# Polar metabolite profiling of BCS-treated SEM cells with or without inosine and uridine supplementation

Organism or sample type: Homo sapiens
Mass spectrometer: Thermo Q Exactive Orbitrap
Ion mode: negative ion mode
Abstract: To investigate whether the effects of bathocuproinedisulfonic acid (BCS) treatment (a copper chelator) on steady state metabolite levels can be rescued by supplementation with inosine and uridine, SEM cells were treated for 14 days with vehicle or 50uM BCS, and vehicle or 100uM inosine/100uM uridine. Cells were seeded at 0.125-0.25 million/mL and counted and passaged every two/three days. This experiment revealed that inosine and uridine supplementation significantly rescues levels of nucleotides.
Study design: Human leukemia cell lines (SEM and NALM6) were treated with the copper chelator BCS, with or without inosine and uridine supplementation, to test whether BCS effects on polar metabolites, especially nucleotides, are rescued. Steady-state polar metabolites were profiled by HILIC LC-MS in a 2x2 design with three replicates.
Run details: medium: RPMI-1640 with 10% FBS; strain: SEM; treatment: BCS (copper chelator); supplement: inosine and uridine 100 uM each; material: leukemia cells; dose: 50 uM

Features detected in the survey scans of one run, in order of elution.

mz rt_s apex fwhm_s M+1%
367.974 373 1.6e5 28 -
152.997 374 7.7e5 15 -
274.025 374 6.5e5 13 -
447.059 374 5.2e5 14 -
345.064 374 1.9e5 12 -
291.053 374 1.9e5 10 -
596.977 374 1.6e5 12 -
784.153 374 1.4e5 8 -
94.995 374 1.1e5 7 -
406.992 375 5.6e5 15 27
425.003 375 2.8e5 6 -
699.011 375 2.7e5 15 -
372.025 375 1.9e5 13 -
347.044 375 1.7e5 12 -
214.986 375 1.7e5 41 -
129.093 375 1.4e5 8 -
382.966 377 6.6e5 18 -
207.052 377 6.5e5 18 -
319.048 377 5.1e5 35 -
189.041 377 4.8e5 17 -
389.053 377 4.0e5 10 -
288.975 377 3.7e5 14 -
233.048 377 2.9e5 12 -
201.982 377 2.4e5 18 -
351.961 377 2.1e5 14 -
321.001 377 2.1e5 17 -
319.067 377 1.7e5 14 -
517.100 377 1.7e5 7 -
593.959 377 1.6e5 10 -
205.036 377 1.6e5 6 -
175.014 377 1.5e5 21 -
272.002 377 1.4e5 14 -
124.005 377 1.2e5 20 -
140.000 377 1.2e5 13 -
123.996 377 1.2e5 6 -
71.014 378 7.5e5 13 -
88.004 378 7.5e5 6 -
465.070 378 4.9e5 14 -
203.038 378 4.8e5 13 -
188.026 378 4.4e5 8 -
191.011 378 3.3e5 6 -
199.026 378 2.9e5 13 -
493.064 378 2.4e5 15 -
431.064 378 2.2e5 12 -
237.062 378 2.1e5 10 -
417.048 378 1.8e5 10 -
266.060 378 1.7e5 12 -
251.077 378 1.6e5 24 -
74.025 378 1.5e5 37 -
108.004 378 1.3e5 7 -
393.067 378 1.2e5 31 -
119.036 379 1.3e6 15 -
142.016 379 5.3e5 16 -
518.963 379 4.4e5 13 -
133.016 379 3.9e5 15 -
116.037 379 3.2e5 16 -
608.976 379 3.0e5 18 -
394.750 379 2.6e5 10 -
433.044 379 2.0e5 12 -
290.033 379 1.9e5 12 -
165.998 379 1.7e5 12 -
171.068 379 1.1e5 12 -
231.051 380 1.2e6 15 13
333.046 380 6.8e5 14 -
169.015 380 3.7e5 21 -
203.021 380 3.4e5 12 -
126.021 380 3.0e5 33 -
121.031 380 2.9e5 47 -
193.036 380 2.0e5 29 -
181.015 380 1.2e5 13 -
76.012 380 1.2e5 10 -
101.005 380 1.1e5 13 -
265.056 381 1.4e6 15 -
274.000 381 5.6e5 9 -
422.062 381 5.4e5 16 -
293.051 381 5.3e5 45 -
503.048 381 4.9e5 16 -
287.058 381 4.5e5 17 -
187.026 381 3.7e5 15 -
335.062 381 3.4e5 14 -
203.057 381 3.3e5 15 -
374.078 381 2.9e5 14 -
159.031 381 2.8e5 31 -
437.074 381 2.7e5 20 -
129.026 381 2.2e5 21 -
121.001 381 1.8e5 31 -
72.993 381 1.7e5 13 -
373.078 381 1.6e5 13 -
213.041 381 1.6e5 15 -
202.045 381 1.6e5 34 -
592.121 381 1.6e5 13 -
502.052 381 1.5e5 9 -
291.974 381 1.4e5 10 -
124.995 381 1.4e5 13 -
460.078 382 1.1e6 17 -
375.074 382 8.1e5 16 19
218.036 382 7.7e5 10 -
113.026 382 6.1e5 16 -
593.117 382 4.7e5 22 -
162.042 382 4.4e5 43 -
151.062 382 4.3e5 21 -
531.116 382 3.9e5 17 31
495.062 382 3.4e5 7 -
275.997 382 2.8e5 17 -
322.003 382 2.5e5 14 -
125.026 382 2.5e5 32 -
333.019 382 2.3e5 10 -
278.013 382 2.2e5 9 -
149.047 382 2.1e5 18 -
573.091 382 1.8e5 21 -
405.028 382 1.8e5 9 -
535.111 382 1.7e5 14 -
144.031 382 1.7e5 38 -
189.091 382 1.7e5 16 -
319.987 382 1.6e5 9 -
322.047 382 1.5e5 21 -
279.036 382 1.4e5 9 -
95.014 382 1.2e5 9 -
223.025 382 1.2e5 14 -
215.978 382 1.2e5 27 -
141.021 383 9.4e5 35 -
487.094 383 7.4e5 12 19
217.036 383 4.7e5 28 -
469.084 383 4.5e5 18 -
453.088 383 4.3e5 16 -
297.046 383 3.6e5 13 -
515.088 383 3.1e5 16 -
398.058 383 3.1e5 21 -
217.017 383 2.0e5 32 -
475.070 383 1.9e5 8 -
186.088 383 1.8e5 10 -
379.068 383 1.3e5 9 -
88.004 385 1.4e6 13 -
201.041 385 1.4e6 38 -
405.047 385 1.3e6 25 -
243.051 385 1.3e6 29 -
153.021 385 6.3e5 22 -
260.054 385 3.4e5 16 -
522.077 385 2.4e5 28 -
345.083 385 2.1e5 15 -
225.041 385 2.0e5 24 -
139.005 385 1.7e5 24 -
212.974 385 1.6e5 15 -
134.048 385 1.5e5 15 -
199.992 385 1.3e5 9 -
270.102 385 1.0e5 8 -
523.074 386 9.1e5 34 -
191.013 386 2.9e5 9 -
101.061 386 2.2e5 40 -
241.036 386 2.2e5 13 -
137.026 386 1.3e5 35 -
602.003 386 1.2e5 13 -
75.009 387 1.4e6 12 -
320.043 387 1.1e6 15 -
138.003 387 7.9e5 34 -
297.883 387 2.4e5 30 -
214.036 387 2.1e5 15 -
100.012 387 1.7e5 27 -
257.967 387 1.6e5 8 -
295.067 387 1.1e5 13 -
171.104 387 8.9e4 10 -
215.020 388 1.3e6 16 -
476.085 388 9.8e5 21 22
475.089 388 3.5e5 17 -
183.031 388 3.4e5 32 -
87.045 388 1.4e5 44 -
109.042 388 1.2e5 34 -
189.053 388 1.1e5 30 -
147.034 388 9.4e4 6 -
744.556 388 9.4e4 16 -
143.073 388 9.2e4 27 -
421.054 389 4.3e5 19 -
182.996 389 1.6e5 31 -
368.966 389 1.0e5 22 -
591.102 389 8.4e4 7 -
71.014 390 5.6e5 16 -
143.036 390 2.4e5 32 -
177.032 390 1.3e5 29 -
519.079 390 1.2e5 17 -
367.006 390 1.1e5 20 -
492.080 390 1.1e5 10 -
131.036 392 1.2e6 14 -
323.043 392 4.0e5 27 -
419.065 392 3.9e5 19 -
295.885 392 2.9e5 31 -
235.046 392 2.0e5 30 -
229.036 392 1.9e5 23 -
208.036 392 1.4e5 14 -
679.019 392 1.2e5 17 -
87.009 393 1.6e6 14 -
575.107 393 6.9e5 15 31
479.085 393 6.5e5 24 -
424.053 393 4.8e5 20 -
223.046 393 2.8e5 27 -
520.075 393 2.6e5 13 -
391.068 393 2.1e5 15 -
524.078 393 2.1e5 31 -
244.055 393 1.6e5 34 -
118.016 393 1.3e5 28 -
251.041 393 1.3e5 8 -
